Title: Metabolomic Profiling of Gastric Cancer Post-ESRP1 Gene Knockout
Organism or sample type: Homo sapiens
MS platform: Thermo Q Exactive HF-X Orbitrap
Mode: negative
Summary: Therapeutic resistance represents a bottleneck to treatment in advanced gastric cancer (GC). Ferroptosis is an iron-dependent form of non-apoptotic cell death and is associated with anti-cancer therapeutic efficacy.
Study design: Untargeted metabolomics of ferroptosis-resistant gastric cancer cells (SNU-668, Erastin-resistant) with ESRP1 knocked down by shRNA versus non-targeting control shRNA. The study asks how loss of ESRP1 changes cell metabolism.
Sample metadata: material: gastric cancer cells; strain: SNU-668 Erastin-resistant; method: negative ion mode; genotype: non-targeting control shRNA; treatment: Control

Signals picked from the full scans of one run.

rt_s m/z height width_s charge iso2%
265 538.2867 4.6e5 3 - -
265 197.8590 3.2e5 2 - -
266 94.9239 2.9e6 2 - -
266 90.9862 8.0e5 1 - -
266 131.0703 5.9e5 5 - -
266 378.1665 3.8e5 3 - -
266 166.9234 3.0e5 12 - -
266 195.7603 2.9e5 16 - -
266 110.9249 2.2e6 2 - -
267 200.8048 4.3e5 122 - -
267 197.7538 3.1e5 2 - -
268 110.9249 2.5e6 3 - -
269 120.9537 1.7e6 4 - -
269 122.8931 8.7e5 128 - -
269 130.0863 1.8e6 10 - -
269 111.0189 1.6e6 61 1 -
269 94.9240 2.9e6 2 - -
269 372.2133 4.4e5 3 - -
270 197.8582 3.3e5 6 - -
270 197.0973 4.6e5 3 - -
271 94.9239 3.0e6 2 - -
271 159.9811 3.6e5 17 - -
271 110.9249 2.4e6 1 - -
271 96.9590 2.1e6 12 - -
271 275.1036 9.2e5 3 1 -
271 91.0186 8.1e5 4 - -
273 80.9737 3.3e6 1 - -
273 110.9249 2.4e6 1 - -
273 227.0378 7.0e5 5 - -
273 82.9708 1.5e6 6 - -
273 119.9459 1.3e6 5 - -
273 108.9008 9.6e5 7 - -
274 110.9249 2.5e6 1 - -
274 186.1128 2.9e6 3 1 -
275 163.8459 4.4e5 117 - -
275 392.1458 2.9e5 2 - -
275 209.8332 2.9e6 134 - -
275 134.8936 1.5e6 15 - -
275 120.9537 1.8e6 4 - -
275 197.7539 2.9e5 3 - -
276 94.9242 3.0e6 2 - -
277 259.8159 9.1e5 138 - -
277 287.1432 7.7e5 3 - -
277 94.9239 3.2e6 7 - -
277 110.9249 2.8e6 2 - -
277 209.0449 4.3e5 7 - -
277 358.1978 3.6e5 3 - -
278 277.1554 5.1e5 4 - -
278 451.3281 8.0e5 3 1 -
279 514.3232 3.2e6 3 1 -
279 255.8218 2.7e6 139 - -
279 94.9240 3.1e6 2 - -
279 110.9249 2.4e6 2 - -
280 165.0548 2.3e6 3 1 -
280 197.8606 3.1e5 2 - -
281 96.9590 1.7e6 38 - -
281 211.1130 1.3e6 3 1 -
281 110.9249 2.6e6 2 - -
282 570.7982 5.7e5 3 2 -
282 94.9239 3.1e6 2 - -
282 116.9274 2.3e6 59 - -
283 967.8830 6.9e5 6 2 -
283 372.2132 3.4e5 3 - -
283 197.8583 3.3e5 16 - -
284 130.9826 1.7e6 7 - -
284 979.3715 3.1e5 7 - -
284 139.0060 4.2e5 21 - -
284 110.9249 2.7e6 4 - -
284 358.1978 1.7e6 3 1 -
285 120.9537 1.9e6 7 - -
285 104.9527 9.9e5 83 - -
285 93.0068 7.3e5 243 - -
285 119.9459 1.6e6 11 - -
285 89.0387 3.0e5 9 - -
286 94.9239 3.5e6 3 - -
286 80.9157 5.1e5 44 - -
286 110.9249 2.9e6 3 - -
286 731.3453 3.2e5 2 1 -
287 108.9008 1.1e6 13 - -
287 125.8721 4.9e5 104 - -
287 112.9845 3.6e6 11 - -
287 94.9239 3.6e6 2 - -
287 90.9862 8.0e5 2 - -
287 120.9537 1.9e6 4 - -
288 82.9708 1.6e6 16 - -
288 818.3240 3.7e5 3 1 -
289 178.9770 1.2e6 137 - -
289 108.9008 1.1e6 1 - -
289 102.9557 2.5e6 35 - -
290 94.9239 3.6e6 3 - -
290 110.9249 2.8e6 2 - -
291 700.7864 4.6e5 3 2 -
291 195.7599 2.9e5 21 - -
292 296.0307 3.1e5 2 - -
293 111.0189 1.7e6 21 1 -
293 745.2932 4.2e5 5 2 -
293 500.2715 4.1e5 3 - -
293 197.7556 3.5e5 19 - -
294 112.9845 3.5e6 4 1 -
294 173.0810 1.2e6 3 1 -
294 119.9459 1.7e6 11 - -
294 274.1118 3.7e5 3 - -
295 120.9537 2.0e6 8 - -
295 134.8936 1.8e6 3 - -
295 94.9239 3.5e6 4 - -
295 177.8439 1.0e6 135 - -
295 204.0659 4.7e5 3 - -
295 257.8189 2.6e6 140 - -
295 608.2511 3.0e5 2 - -
296 112.9845 3.7e6 5 - -
296 358.1978 1.3e6 3 1 -
297 154.8975 5.9e5 121 - -
297 104.9527 1.1e6 16 - -
297 203.8437 6.6e5 131 - -
297 206.9720 3.6e5 31 - -
297 197.7548 3.4e5 38 - -
297 130.9826 1.6e6 15 - -
298 91.0182 8.1e5 8 - -
299 89.0387 3.2e5 21 - -
299 130.0863 2.1e6 45 - -
299 111.0189 1.6e6 6 1 -
299 131.8889 1.0e6 39 - -
300 112.9845 3.7e6 2 - -
300 110.9249 3.2e6 12 - -
300 144.8687 3.3e5 7 - -
300 150.9530 3.2e5 14 - -
300 720.3542 2.8e5 3 2 -
301 134.8936 2.0e6 12 - -
301 693.7719 5.8e5 3 2 -
301 111.0189 1.6e6 5 - -
301 600.3884 4.1e5 3 1 38
304 120.9537 2.1e6 8 - -
304 108.9008 1.3e6 16 - -
304 392.1822 3.6e5 2 - -
304 179.8410 9.2e5 135 - -
304 174.8387 5.1e5 77 - -
304 351.1013 3.1e5 3 - -
305 197.8600 3.3e5 6 - -
306 112.9845 3.6e6 8 1 -
306 82.9708 1.9e6 16 - -
306 94.9239 3.7e6 3 - -
306 751.2852 4.6e5 3 2 -
307 110.9249 3.5e6 8 - -
307 119.9459 1.8e6 10 - -
307 111.0189 1.7e6 3 - -
307 169.8331 6.5e5 112 - -
308 247.0819 6.0e5 3 - -
308 102.9876 3.6e5 113 - -
308 275.1035 6.2e5 3 - -
309 159.9811 3.7e5 39 - -
310 150.9530 3.0e5 4 - -
310 82.9708 1.8e6 8 - -
310 392.1821 5.0e5 7 - -
310 144.0445 4.0e5 4 - -
310 120.9537 2.0e6 2 - -
310 307.1118 2.6e6 9 1 -
310 161.8489 4.2e5 108 - -
311 229.1341 7.7e5 7 - -
311 197.7579 2.9e5 9 - -
313 557.3292 6.4e5 3 1 -
313 119.9459 1.7e6 4 - -
313 139.0060 4.3e5 26 - -
313 160.8027 3.3e5 43 - -
314 132.8668 9.1e5 40 - -
314 91.0060 3.4e5 7 - -
314 146.8657 3.4e5 27 - -
314 130.9826 1.7e6 34 - -
314 202.0900 3.7e5 5 - -
315 116.0706 7.2e5 191 - -
315 181.8379 3.4e5 129 - -
316 120.9537 2.1e6 5 - -
316 138.8907 2.9e5 8 - -
317 111.0189 1.7e6 19 - -
317 301.1587 1.7e6 3 1 -
317 162.8753 3.1e5 26 - -
317 217.1075 4.9e5 5 - -
318 130.0863 1.8e6 11 - -
318 927.4786 3.0e5 3 - -
319 237.0763 5.2e5 2 - -
319 197.8602 3.1e5 13 - -
319 196.9432 3.0e5 45 - -
319 156.8946 3.8e5 106 - -
320 120.9537 2.1e6 7 - -
321 160.8787 3.5e5 33 - -
321 127.8692 3.3e5 38 - -
321 162.8011 3.0e5 9 - -
321 303.1379 2.8e5 2 - -
322 264.1811 3.3e5 3 - -
323 333.1105 6.2e5 3 - -
323 112.9845 3.3e6 6 - -
323 343.1392 4.9e5 3 - -
323 901.4351 2.9e5 3 2 -
324 167.8362 5.3e5 50 - -
325 150.9815 2.8e5 10 - -
325 108.9008 1.5e6 7 - -
325 172.8416 4.4e5 47 - -
326 925.9234 3.6e5 3 2 -
326 120.9537 2.0e6 2 - -
326 102.9557 2.8e6 38 - -
327 120.9537 2.3e6 1 - -
